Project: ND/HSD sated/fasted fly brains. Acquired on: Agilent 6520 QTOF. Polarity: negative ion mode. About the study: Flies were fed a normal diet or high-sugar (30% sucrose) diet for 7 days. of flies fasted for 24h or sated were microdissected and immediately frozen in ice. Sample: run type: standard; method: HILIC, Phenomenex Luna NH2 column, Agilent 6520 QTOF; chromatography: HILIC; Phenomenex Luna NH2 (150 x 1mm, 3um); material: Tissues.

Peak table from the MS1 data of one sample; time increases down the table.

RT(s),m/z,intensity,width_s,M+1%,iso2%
1443,908.046,5.4e2,14,-,-
1444,423.534,1.3e3,14,-,-
1444,864.739,8.0e2,60,-,-
1444,393.539,6.7e2,16,-,-
1445,579.502,6.2e2,12,-,-
1445,390.860,5.7e2,10,-,-
1445,319.886,5.5e2,16,-,-
1445,624.818,5.5e2,40,-,-
1445,837.749,5.4e2,9,-,-
1446,766.108,1.3e3,7,42,-
1446,383.054,1.3e3,10,-,-
1446,699.802,8.7e2,15,-,-
1446,597.815,8.0e2,18,-,-
1446,881.028,5.8e2,14,-,-
1446,778.770,5.4e2,7,-,-
1447,285.043,9.0e2,27,-,-
1447,252.925,8.0e2,7,-,-
1447,551.810,7.9e2,12,-,-
1447,839.742,7.6e2,23,-,-
1447,337.062,6.8e2,16,-,-
1447,674.798,6.4e2,24,-,-
1447,400.862,6.3e2,17,-,-
1447,717.762,5.8e2,22,59,-
1448,701.794,9.0e2,19,-,-
1448,786.764,5.4e2,20,-,-
1449,550.768,1.3e3,75,-,-
1449,345.007,7.0e2,16,-,-
1449,698.759,6.9e2,25,-,-
1449,492.802,6.8e2,16,-,-
1449,459.833,6.4e2,14,-,-
1449,296.881,5.5e2,12,-,-
1449,313.899,5.4e2,13,-,-
1449,373.860,5.4e2,11,-,-
1450,343.996,1.1e3,41,-,-
1450,554.816,1.1e3,60,-,-
1450,314.899,1.0e3,12,-,-
1450,838.744,8.2e2,148,-,-
1450,350.854,5.4e2,27,-,-
1451,593.779,7.1e2,74,-,-
1451,742.755,7.1e2,82,55,-
